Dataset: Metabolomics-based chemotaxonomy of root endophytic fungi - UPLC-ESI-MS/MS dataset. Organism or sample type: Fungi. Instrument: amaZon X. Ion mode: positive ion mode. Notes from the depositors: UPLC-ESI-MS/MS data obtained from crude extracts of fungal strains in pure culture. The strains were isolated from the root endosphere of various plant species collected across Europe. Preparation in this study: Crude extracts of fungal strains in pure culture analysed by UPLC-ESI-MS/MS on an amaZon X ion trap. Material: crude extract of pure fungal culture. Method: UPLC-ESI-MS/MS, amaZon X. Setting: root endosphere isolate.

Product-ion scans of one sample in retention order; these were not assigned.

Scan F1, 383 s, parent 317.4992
(205.039,31) / (231.034,33) / (249.014,15) / (257.095,27) / (267.082,42) / (281.085,22) / (283.083,22) / (299.109,100) / (300.103,16) / (301.135,40)

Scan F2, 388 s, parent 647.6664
(557.303,17) / (585.312,14) / (601.328,14) / (603.261,100) / (604.313,25) / (605.294,9) / (619.342,18) / (629.265,92) / (630.281,31) / (631.237,12)

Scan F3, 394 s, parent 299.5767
(187.094,9) / (217.057,9) / (231.029,32) / (239.082,10) / (241.085,12) / (257.082,13) / (263.031,11) / (281.112,100) / (282.091,19) / (283.099,9)

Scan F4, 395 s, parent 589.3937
(181.121,9) / (209.116,20) / (268.131,12) / (294.198,5) / (322.159,100) / (323.186,23) / (381.177,26) / (382.222,6) / (393.198,100) / (394.170,20)

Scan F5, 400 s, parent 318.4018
(231.048,21) / (249.034,27) / (257.084,17) / (267.073,19) / (273.086,18) / (281.096,26) / (283.111,14) / (299.074,100) / (300.101,18) / (301.085,39)

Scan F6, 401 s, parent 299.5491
(187.061,8) / (217.056,9) / (231.013,26) / (241.123,8) / (253.107,10) / (257.043,14) / (263.084,14) / (271.099,8) / (281.076,100) / (282.108,17)

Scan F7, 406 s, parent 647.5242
(557.288,22) / (585.267,15) / (601.321,11) / (602.298,10) / (603.295,100) / (604.240,33) / (611.326,10) / (619.288,14) / (629.288,77) / (630.295,26)

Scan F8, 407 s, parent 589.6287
(181.146,8) / (209.088,17) / (238.084,16) / (268.134,10) / (322.146,100) / (323.142,13) / (381.196,27) / (393.193,87) / (394.171,15) / (571.113,11)

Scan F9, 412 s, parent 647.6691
(557.319,18) / (585.318,17) / (601.345,13) / (603.263,100) / (604.273,34) / (611.282,6) / (619.313,15) / (620.341,8) / (629.288,61) / (630.272,23)

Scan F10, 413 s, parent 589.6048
(181.155,12) / (209.116,15) / (268.089,9) / (294.094,9) / (322.159,100) / (323.211,18) / (381.203,23) / (393.193,78) / (394.193,17) / (506.179,6)

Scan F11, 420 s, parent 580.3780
(281.149,31) / (415.219,45) / (444.249,30) / (525.217,22) / (526.238,30) / (544.272,58) / (545.219,23) / (561.115,36) / (562.241,100) / (563.226,56)

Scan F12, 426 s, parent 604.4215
(444.251,25) / (462.254,27) / (490.237,26) / (508.269,43) / (526.305,78) / (527.248,34) / (544.266,100) / (545.221,37) / (586.283,76) / (587.250,24)

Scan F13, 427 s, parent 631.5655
(433.226,9) / (490.308,30) / (500.315,19) / (518.264,10) / (585.329,38) / (586.334,16) / (603.320,100) / (604.301,47) / (613.244,62) / (614.259,10)

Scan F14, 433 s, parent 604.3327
(209.134,11) / (322.145,85) / (323.129,17) / (393.178,11) / (395.229,16) / (407.195,100) / (408.220,30) / (506.281,27) / (544.254,12) / (585.265,12)

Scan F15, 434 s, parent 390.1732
(144.083,27) / (188.039,39) / (301.960,17) / (304.105,29) / (344.256,22) / (353.101,44) / (354.136,47) / (371.100,94) / (372.135,100) / (373.092,27)

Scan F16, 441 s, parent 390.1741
(188.090,16) / (307.081,19) / (308.054,20) / (344.245,49) / (353.025,21) / (354.109,38) / (362.165,16) / (371.127,100) / (372.150,79) / (373.113,34)

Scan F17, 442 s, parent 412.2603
(191.023,8) / (283.160,7) / (367.075,11) / (377.138,11) / (382.111,46) / (383.159,19) / (393.120,100) / (394.080,36) / (395.112,41) / (396.076,10)

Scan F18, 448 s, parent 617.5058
(209.112,7) / (296.246,5) / (322.151,69) / (322.860,4) / (323.134,13) / (393.220,28) / (409.245,14) / (421.199,100) / (422.190,20)

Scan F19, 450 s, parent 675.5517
(585.323,17) / (586.328,6) / (613.311,11) / (629.356,10) / (631.339,100) / (632.296,34) / (633.238,8) / (647.342,13) / (657.312,68) / (658.321,25)

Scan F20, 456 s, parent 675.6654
(585.319,21) / (613.305,16) / (629.410,13) / (631.324,100) / (632.288,40) / (633.231,6) / (647.323,17) / (657.311,69) / (658.297,28) / (659.329,8)

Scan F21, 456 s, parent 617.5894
(181.084,4) / (209.140,12) / (296.147,5) / (321.739,5) / (322.164,60) / (323.162,16) / (393.242,24) / (409.171,20) / (421.228,100) / (422.205,22)

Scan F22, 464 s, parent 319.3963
(137.129,5) / (155.127,25) / (193.075,5) / (219.044,4) / (256.196,4) / (265.061,5) / (283.095,25) / (301.108,100) / (302.100,23)

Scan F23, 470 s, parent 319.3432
(217.104,11) / (231.068,28) / (249.055,7) / (257.138,10) / (265.113,6) / (267.045,21) / (283.137,81) / (284.118,17) / (301.096,100) / (302.112,14)

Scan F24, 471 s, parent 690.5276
(372.021,9) / (373.059,22) / (374.037,6) / (602.094,7) / (628.103,5) / (654.053,20) / (655.135,13) / (672.099,100) / (673.063,42) / (674.164,17)

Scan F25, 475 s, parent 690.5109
(372.049,9) / (373.060,20) / (374.043,8) / (602.092,7) / (654.092,23) / (655.103,11) / (672.140,100) / (673.091,40) / (674.053,11)

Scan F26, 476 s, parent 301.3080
(187.081,5) / (217.039,14) / (255.126,5) / (265.112,10) / (283.105,100) / (284.105,20)

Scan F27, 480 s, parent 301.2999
(187.079,4) / (217.061,14) / (265.111,10) / (283.089,100) / (284.090,18)

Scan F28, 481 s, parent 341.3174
(179.115,5) / (199.000,13) / (305.990,6) / (323.072,100) / (324.013,10) / (325.122,13) / (330.742,5)

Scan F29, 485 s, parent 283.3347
(189.010,8) / (213.066,13) / (225.065,9) / (227.043,18) / (237.146,6) / (239.088,7) / (241.051,33) / (255.134,23) / (265.080,100) / (266.130,19)

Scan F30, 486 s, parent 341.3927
(145.115,5) / (199.976,7) / (241.031,7) / (244.241,6) / (296.102,8) / (297.147,14) / (311.772,5) / (323.084,100) / (324.021,8) / (331.162,9)
